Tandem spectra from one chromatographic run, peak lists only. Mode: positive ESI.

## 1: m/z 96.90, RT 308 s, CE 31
55.27[100]
59.40[4]
69.23[91]
79.41[5]
96.96[6]

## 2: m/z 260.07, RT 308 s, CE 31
94.24[5]
111.16[4]
146.08[8]
149.18[8]
158.14[8]
167.16[28]
168.20[5]
175.20[5]
185.09[100]
186.10[24]
187.27[4]
199.17[13]
201.19[6]
203.11[4]
204.12[77]
213.11[6]
214.32[5]
215.09[4]
216.17[8]
217.23[8]
227.01[14]
228.07[7]
231.16[9]
241.11[45]
242.09[12]
243.16[6]
260.23[4]

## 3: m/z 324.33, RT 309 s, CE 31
100.11[30]
113.18[9]
207.31[4]
221.24[10]
235.29[5]
239.24[5]
244.31[6]
258.41[5]
261.23[6]
262.22[6]
280.27[9]
286.33[9]
287.35[18]
288.33[18]
305.28[32]
306.31[100]
307.35[13]

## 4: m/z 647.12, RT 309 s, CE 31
322.28[7]
323.34[100]
324.30[93]
325.28[7]
339.54[6]
347.01[5]
349.22[10]
463.00[6]
474.71[6]
484.50[5]
492.38[81]
493.35[18]
517.61[6]
536.62[6]
559.76[12]
573.38[6]
574.38[6]
578.93[6]
590.74[17]
593.11[5]
596.84[6]
600.05[11]
601.62[10]
608.49[8]
611.34[7]
613.54[14]
614.62[17]
615.37[13]
616.33[5]
626.34[6]
627.48[13]
628.32[15]
629.30[34]
633.24[5]
645.47[12]
647.48[6]

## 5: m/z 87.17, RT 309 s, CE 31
55.10[100]
57.07[8]
69.09[87]

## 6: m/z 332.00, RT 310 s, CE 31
297.10[100]

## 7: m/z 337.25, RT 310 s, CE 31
135.24[5]
167.18[5]
182.98[9]
185.07[7]
197.14[5]
207.26[6]
210.94[5]
221.06[5]
235.50[7]
256.11[8]
263.16[66]
264.34[9]
275.37[4]
276.33[6]
277.04[7]
278.23[12]
280.78[9]
286.53[6]
291.14[11]
292.31[4]
293.05[7]
304.36[14]
305.16[35]
307.04[9]
318.27[9]
319.23[100]
320.41[15]
321.16[9]
327.75[7]
337.45[8]

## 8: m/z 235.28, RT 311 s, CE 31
179.12[100]
180.14[9]

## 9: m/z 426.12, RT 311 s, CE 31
355.29[20]
373.12[100]
390.91[12]

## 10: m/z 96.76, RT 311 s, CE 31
55.06[94]
68.32[17]
69.23[100]
79.16[28]

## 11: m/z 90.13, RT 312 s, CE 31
61.09[20]
62.03[61]
72.06[100]

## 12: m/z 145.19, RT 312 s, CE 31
85.12[100]
86.08[7]
103.20[5]
127.06[50]

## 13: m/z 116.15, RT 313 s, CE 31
70.09[100]
84.15[5]

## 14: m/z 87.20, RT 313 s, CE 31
55.12[100]
57.16[10]
69.18[71]

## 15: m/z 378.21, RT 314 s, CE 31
144.96[29]
216.65[19]
288.27[4]
288.96[35]
360.28[12]
360.95[100]

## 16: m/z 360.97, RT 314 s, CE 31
163.98[8]
187.33[9]
223.12[9]
225.07[12]
229.12[12]
238.09[13]
241.24[23]
246.83[10]
252.86[11]
254.80[10]
261.18[8]
268.61[10]
269.38[13]
285.08[13]
285.94[12]
287.29[36]
288.86[20]
304.26[22]
315.17[26]
316.22[23]
317.14[17]
318.18[35]
327.99[14]
329.06[26]
330.52[9]
331.78[25]
332.52[21]
333.26[10]
334.61[11]
341.96[33]
343.08[56]
344.08[24]
345.09[11]
346.00[9]
350.58[7]
361.29[100]

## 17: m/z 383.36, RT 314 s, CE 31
147.11[3]
159.23[2]
218.30[5]
235.94[5]
238.07[6]
283.54[3]
286.10[2]
291.31[4]
293.24[13]
294.28[16]
301.58[11]
311.39[15]
312.37[16]
319.46[3]
322.52[4]
324.25[6]
325.26[10]
326.34[3]
327.29[11]
327.93[8]
335.01[4]
336.49[7]
337.12[6]
338.00[2]
343.51[10]
351.04[18]
352.13[8]
352.79[3]
363.78[11]
364.84[18]
365.48[18]
366.22[6]
368.20[12]
369.13[7]
380.16[15]
383.46[100]

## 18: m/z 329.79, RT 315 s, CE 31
171.12[18]
183.09[16]
199.36[18]
214.85[21]
217.18[20]
219.22[31]
241.01[17]
244.27[69]
245.32[39]
247.80[21]
248.76[19]
255.09[32]
256.07[15]
257.06[46]
258.09[24]
265.03[32]
269.04[22]
271.24[62]
272.24[19]
273.20[52]
283.21[29]
285.18[77]
286.29[84]
287.18[97]
297.16[79]
298.59[46]
299.25[18]
300.34[48]
301.21[100]
302.64[26]
303.33[19]
305.27[25]
309.09[16]
311.23[74]
312.22[45]
313.32[16]

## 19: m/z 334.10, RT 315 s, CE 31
209.18[5]
223.18[7]
250.34[5]
257.12[5]
261.12[9]
263.19[6]
274.40[5]
276.24[5]
277.24[9]
287.06[13]
288.19[5]
289.22[11]
290.18[5]
291.14[8]
293.26[5]
299.08[100]
300.26[4]
301.07[15]
301.92[8]
303.15[13]
305.19[12]
315.26[26]
316.35[24]
317.25[38]
318.74[5]
334.19[7]

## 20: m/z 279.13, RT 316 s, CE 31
149.06[25]
204.85[100]

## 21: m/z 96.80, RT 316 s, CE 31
54.94[93]
69.06[100]
80.02[20]
97.18[58]

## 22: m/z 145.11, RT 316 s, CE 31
85.12[100]
86.10[6]
99.12[4]
103.21[5]
127.05[52]

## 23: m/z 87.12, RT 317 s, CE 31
55.10[100]
57.13[8]
69.15[73]

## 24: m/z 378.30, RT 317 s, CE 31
144.92[23]
216.72[17]
288.97[28]
360.86[100]

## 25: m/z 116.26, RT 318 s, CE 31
70.07[100]
84.11[4]

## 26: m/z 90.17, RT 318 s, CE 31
58.14[4]
61.30[18]
62.05[38]
72.04[100]
73.08[5]

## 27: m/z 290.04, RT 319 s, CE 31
214.82[5]
229.04[7]
243.11[7]
245.08[6]
247.07[5]
255.04[7]
257.06[17]
259.04[5]
260.97[7]
271.17[26]
272.28[35]
273.08[100]
274.97[4]
280.68[4]

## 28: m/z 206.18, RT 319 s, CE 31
191.16[100]

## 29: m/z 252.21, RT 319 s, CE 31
180.11[6]
191.11[5]
207.03[7]
209.05[6]
219.04[7]
222.99[100]
224.04[11]
225.14[5]
233.20[13]
234.23[8]
235.11[4]

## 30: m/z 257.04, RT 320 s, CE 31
95.26[8]
109.14[12]
168.96[8]
173.08[8]
183.00[13]
185.14[6]
187.14[10]
191.98[7]
194.07[14]
195.07[8]
196.04[6]
197.18[19]
199.01[16]
201.19[18]
207.29[6]
210.26[12]
211.03[11]
213.03[14]
214.09[8]
215.16[8]
220.31[9]
221.31[11]
224.26[36]
225.04[79]
226.19[7]
227.23[9]
228.14[14]
229.20[13]
230.19[9]
237.30[9]
238.28[63]
239.20[100]
240.24[12]
243.05[6]
247.70[7]
257.21[6]

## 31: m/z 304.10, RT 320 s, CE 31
161.14[11]
187.23[10]
189.26[12]
191.21[13]
199.11[10]
200.98[10]
205.15[16]
217.17[18]
218.17[22]
219.15[14]
229.11[23]
231.05[13]
233.24[10]
243.05[24]
244.95[20]
246.20[15]
247.19[25]
257.01[22]
257.96[15]
259.18[25]
260.33[10]
261.13[16]
267.14[23]
271.08[82]
272.18[35]
273.13[37]
274.99[36]
277.20[18]
285.08[100]
286.14[52]
286.98[91]
288.16[10]
289.00[12]
294.09[15]
295.69[18]
304.28[13]

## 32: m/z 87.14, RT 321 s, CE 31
55.11[100]
57.10[11]
69.17[63]

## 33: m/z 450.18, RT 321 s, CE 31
144.97[26]
216.81[14]
288.98[44]
360.99[8]
432.30[10]
432.96[100]

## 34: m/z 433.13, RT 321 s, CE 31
120.83[15]
145.12[21]
164.47[14]
246.12[16]
251.05[13]
272.41[17]
298.33[16]
309.18[23]
323.94[21]
358.17[19]
360.20[41]
364.23[14]
372.45[30]
373.19[80]
374.14[15]
375.30[14]
376.28[18]
378.49[28]
383.46[21]
387.00[25]
388.48[23]
390.29[14]
391.10[17]
400.07[73]
401.13[100]
401.97[33]
404.46[22]
405.37[31]
409.98[14]
410.68[17]
412.22[19]
414.39[43]
415.23[83]
417.06[24]
418.38[41]
426.19[18]

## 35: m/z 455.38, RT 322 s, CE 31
148.16[5]
219.37[5]
238.22[10]
242.40[7]
291.02[4]
308.62[4]
311.33[22]
312.39[16]
313.41[6]
314.23[7]
324.50[6]
346.16[15]
383.44[20]
394.00[5]
409.33[16]
423.50[15]
437.12[100]
438.31[17]

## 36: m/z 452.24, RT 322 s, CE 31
145.07[11]
146.07[4]
216.82[9]
217.76[5]
288.95[16]
289.94[24]
361.98[7]
433.50[30]
434.10[100]
435.07[8]

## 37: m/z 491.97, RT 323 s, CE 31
253.96[12]
276.07[9]
298.31[17]
328.95[13]
338.03[24]
347.19[19]
350.50[11]
372.79[12]
381.32[16]
417.63[15]
419.54[22]
427.03[42]
430.59[18]
431.38[74]
432.34[33]
433.23[23]
435.38[8]
439.08[18]
443.24[13]
444.65[21]
445.54[24]
446.37[13]
455.32[15]
459.08[93]
460.06[11]
461.15[26]
463.09[14]
468.47[9]
472.16[17]
473.03[61]
473.91[11]
474.56[100]
475.25[27]
476.64[11]
481.47[26]
482.59[14]

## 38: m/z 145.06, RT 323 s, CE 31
85.11[100]
86.17[10]
99.19[6]
101.01[9]
103.12[5]
127.08[60]

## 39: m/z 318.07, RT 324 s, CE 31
151.13[10]
155.13[12]
165.03[9]
174.17[10]
175.10[11]
205.08[14]
217.03[12]
219.23[15]
229.27[14]
243.22[11]
245.22[16]
247.19[14]
256.27[10]
257.13[40]
258.54[12]
259.24[25]
261.23[22]
262.32[11]
263.16[15]
267.26[11]
269.30[15]
271.27[34]
272.18[11]
274.74[14]
276.19[9]
283.08[13]
285.03[83]
286.02[15]
286.97[35]
288.97[51]
290.10[10]
291.11[13]
299.09[100]
300.21[31]
301.17[60]
302.25[9]

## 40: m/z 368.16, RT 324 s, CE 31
241.18[22]
259.25[30]
333.35[10]
335.39[9]
349.22[13]
350.35[11]
351.33[100]

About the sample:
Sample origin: Rattus norvegicus
Acquired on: Thermo Q Exactive Orbitrap
Run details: method: positive mode, reversed phase C18-PFP; material: brain tissue; chromatography: Reversed phase; ACE Excel 2 C18-PFP (100 x 2.1mm, 2um)
Data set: Cocaine administration and withdrawal
